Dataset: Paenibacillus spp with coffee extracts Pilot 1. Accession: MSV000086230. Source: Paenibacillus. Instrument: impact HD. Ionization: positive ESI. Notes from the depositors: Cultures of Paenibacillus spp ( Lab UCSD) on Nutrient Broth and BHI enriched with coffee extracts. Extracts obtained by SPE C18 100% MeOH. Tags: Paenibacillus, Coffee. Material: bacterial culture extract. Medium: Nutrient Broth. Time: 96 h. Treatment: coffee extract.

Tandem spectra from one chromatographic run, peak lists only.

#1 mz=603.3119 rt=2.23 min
mass:244.110; I:100 | mass:147.047; I:19 | mass:197.105; I:18 | mass:603.310; I:17 | mass:245.114; I:15 | mass:169.107; I:14 | mass:136.045; I:11 | mass:407.184; I:9 | mass:233.109; I:7 | mass:70.022; I:7

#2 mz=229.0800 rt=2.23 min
mass:181.072; I:100 | mass:125.038; I:51 | mass:153.073; I:12 | mass:183.067; I:11 | mass:182.075; I:6 | mass:70.023; I:5 | mass:84.004; I:2 | mass:98.023; I:2

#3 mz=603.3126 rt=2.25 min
mass:244.110; I:100 | mass:197.105; I:21 | mass:147.047; I:19 | mass:603.311; I:17 | mass:245.113; I:16 | mass:169.107; I:15 | mass:136.045; I:11 | mass:407.184; I:9 | mass:233.108; I:8 | mass:70.022; I:7

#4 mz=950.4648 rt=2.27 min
mass:950.465; I:100 | mass:794.371; I:77 | mass:527.243; I:44 | mass:795.375; I:27 | mass:697.316; I:16 | mass:528.245; I:10 | mass:851.395; I:10 | mass:521.270; I:9 | mass:796.376; I:9 | mass:584.265; I:7

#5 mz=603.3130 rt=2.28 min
mass:244.110; I:100 | mass:197.105; I:18 | mass:147.047; I:18 | mass:603.312; I:16 | mass:245.114; I:14 | mass:169.107; I:14 | mass:136.045; I:10 | mass:407.185; I:8 | mass:261.107; I:8 | mass:233.109; I:8

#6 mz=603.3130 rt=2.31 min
mass:244.110; I:100 | mass:197.105; I:19 | mass:147.047; I:17 | mass:603.313; I:17 | mass:245.113; I:15 | mass:169.107; I:13 | mass:136.045; I:10 | mass:407.184; I:9 | mass:233.109; I:7 | mass:261.106; I:7

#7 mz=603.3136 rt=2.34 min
mass:244.110; I:100 | mass:197.105; I:19 | mass:147.047; I:18 | mass:603.313; I:16 | mass:245.113; I:15 | mass:169.107; I:15 | mass:136.045; I:10 | mass:407.184; I:9 | mass:233.109; I:8 | mass:261.106; I:7

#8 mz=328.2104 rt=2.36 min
mass:229.134; I:100 | mass:70.022; I:36 | mass:169.107; I:12 | mass:230.137; I:9 | mass:84.041; I:8 | mass:129.070; I:7 | mass:72.039; I:7 | mass:120.047; I:7 | mass:110.036; I:6 | mass:183.124; I:5

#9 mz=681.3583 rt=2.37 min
mass:553.296; I:100 | mass:554.298; I:31 | mass:681.358; I:29 | mass:456.239; I:28 | mass:286.161; I:20 | mass:268.113; I:14 | mass:155.053; I:12 | mass:226.098; I:11 | mass:70.023; I:11 | mass:396.180; I:10

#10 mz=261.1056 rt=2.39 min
mass:120.047; I:100 | mass:170.042; I:36 | mass:86.021; I:14 | mass:170.069; I:13 | mass:160.084; I:12 | mass:103.018; I:12 | mass:187.098; I:11 | mass:121.051; I:6 | mass:114.021; I:6 | mass:215.096; I:6

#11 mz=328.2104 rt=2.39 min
mass:229.134; I:100 | mass:70.022; I:39 | mass:169.106; I:22 | mass:230.138; I:10 | mass:129.070; I:9 | mass:120.047; I:7 | mass:84.041; I:7 | mass:110.036; I:6 | mass:86.057; I:6 | mass:72.039; I:6

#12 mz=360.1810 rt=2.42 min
mass:263.122; I:100 | mass:70.022; I:43 | mass:120.047; I:21 | mass:264.125; I:16 | mass:217.112; I:13 | mass:129.070; I:11 | mass:98.023; I:10 | mass:360.180; I:10 | mass:116.037; I:8 | mass:110.036; I:7

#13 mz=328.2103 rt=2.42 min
mass:229.135; I:100 | mass:70.022; I:58 | mass:169.106; I:26 | mass:215.117; I:25 | mass:129.071; I:15 | mass:86.057; I:13 | mass:110.036; I:12 | mass:84.041; I:12 | mass:120.048; I:11 | mass:230.138; I:9

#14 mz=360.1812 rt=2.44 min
mass:263.122; I:100 | mass:70.022; I:60 | mass:120.047; I:31 | mass:217.112; I:23 | mass:264.125; I:14 | mass:116.037; I:13 | mass:98.023; I:10 | mass:360.182; I:9 | mass:129.070; I:8 | mass:110.036; I:7

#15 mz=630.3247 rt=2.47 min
mass:244.110; I:100 | mass:147.047; I:20 | mass:630.325; I:20 | mass:245.113; I:16 | mass:129.070; I:10 | mass:391.189; I:10 | mass:369.182; I:9 | mass:240.116; I:8 | mass:387.194; I:7 | mass:227.083; I:7

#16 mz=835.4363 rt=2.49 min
mass:835.436; I:100 | mass:511.248; I:54 | mass:568.271; I:28 | mass:414.191; I:16 | mass:512.251; I:14 | mass:155.053; I:13 | mass:244.111; I:9 | mass:422.233; I:8 | mass:569.274; I:8 | mass:394.237; I:8

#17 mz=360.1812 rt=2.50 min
mass:120.047; I:100 | mass:263.122; I:99 | mass:217.112; I:95 | mass:70.022; I:84 | mass:116.036; I:53 | mass:129.071; I:26 | mass:110.036; I:22 | mass:86.057; I:19 | mass:84.041; I:15 | mass:218.116; I:14

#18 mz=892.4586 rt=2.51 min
mass:892.459; I:100 | mass:511.247; I:75 | mass:568.271; I:49 | mass:512.250; I:18 | mass:569.271; I:14 | mass:155.053; I:13 | mass:414.192; I:13 | mass:479.256; I:12 | mass:244.111; I:10 | mass:268.112; I:9

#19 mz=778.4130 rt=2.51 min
mass:778.413; I:100 | mass:454.224; I:85 | mass:511.248; I:41 | mass:155.053; I:27 | mass:357.167; I:25 | mass:455.227; I:20 | mass:127.054; I:14 | mass:187.083; I:14 | mass:422.232; I:13 | mass:394.237; I:11

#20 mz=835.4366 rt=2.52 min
mass:835.435; I:100 | mass:511.248; I:55 | mass:568.271; I:25 | mass:414.191; I:16 | mass:155.053; I:15 | mass:512.251; I:13 | mass:553.297; I:11 | mass:244.111; I:9 | mass:422.232; I:8 | mass:127.054; I:8

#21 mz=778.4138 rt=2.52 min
mass:778.413; I:100 | mass:454.224; I:87 | mass:511.247; I:43 | mass:357.166; I:27 | mass:155.053; I:27 | mass:455.227; I:22 | mass:127.054; I:15 | mass:187.083; I:14 | mass:422.233; I:12 | mass:394.236; I:11

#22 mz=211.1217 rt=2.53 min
mass:154.045; I:100 | mass:138.097; I:48 | mass:211.121; I:37 | mass:70.022; I:27 | mass:183.124; I:27 | mass:86.057; I:21 | mass:98.023; I:19 | mass:155.126; I:16 | mass:153.037; I:15 | mass:155.050; I:10

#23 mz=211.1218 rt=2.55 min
mass:154.045; I:100 | mass:138.097; I:46 | mass:70.022; I:34 | mass:211.122; I:32 | mass:98.023; I:25 | mass:86.057; I:25 | mass:183.124; I:23 | mass:153.037; I:17 | mass:155.126; I:14 | mass:114.057; I:11

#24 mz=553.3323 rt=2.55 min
mass:244.110; I:100 | mass:211.122; I:26 | mass:147.047; I:23 | mass:183.124; I:17 | mass:245.113; I:15 | mass:553.332; I:8 | mass:227.083; I:7 | mass:70.022; I:6 | mass:130.018; I:5 | mass:212.125; I:4

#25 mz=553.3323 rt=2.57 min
mass:244.110; I:100 | mass:211.122; I:28 | mass:147.047; I:26 | mass:183.124; I:20 | mass:245.113; I:15 | mass:70.022; I:9 | mass:227.083; I:8 | mass:553.332; I:7 | mass:169.107; I:5 | mass:130.018; I:5

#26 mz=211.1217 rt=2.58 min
mass:154.045; I:100 | mass:138.097; I:54 | mass:211.121; I:36 | mass:70.022; I:33 | mass:183.124; I:26 | mass:98.023; I:25 | mass:153.037; I:19 | mass:86.057; I:18 | mass:155.126; I:16 | mass:114.057; I:13

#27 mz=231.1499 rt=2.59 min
mass:86.057; I:100 | mass:72.039; I:89 | mass:130.033; I:15 | mass:184.144; I:15 | mass:84.040; I:15 | mass:181.073; I:15 | mass:186.067; I:11 | mass:173.057; I:10 | mass:91.015; I:10 | mass:146.031; I:10

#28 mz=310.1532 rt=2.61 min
mass:244.146; I:100 | mass:120.048; I:53 | mass:147.083; I:52 | mass:129.070; I:51 | mass:217.111; I:43 | mass:84.041; I:39 | mass:308.088; I:34 | mass:70.022; I:32 | mass:104.017; I:28 | mass:130.055; I:26

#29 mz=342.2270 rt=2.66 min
mass:229.134; I:100 | mass:70.022; I:27 | mass:86.057; I:15 | mass:183.124; I:11 | mass:230.137; I:10 | mass:211.122; I:3 | mass:129.071; I:3 | mass:120.047; I:3 | mass:110.036; I:3 | mass:98.023; I:2

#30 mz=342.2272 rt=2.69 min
mass:229.134; I:100 | mass:70.022; I:34 | mass:86.057; I:17 | mass:183.124; I:15 | mass:120.048; I:10 | mass:230.137; I:10 | mass:110.036; I:9 | mass:129.070; I:8 | mass:84.041; I:7 | mass:211.122; I:4
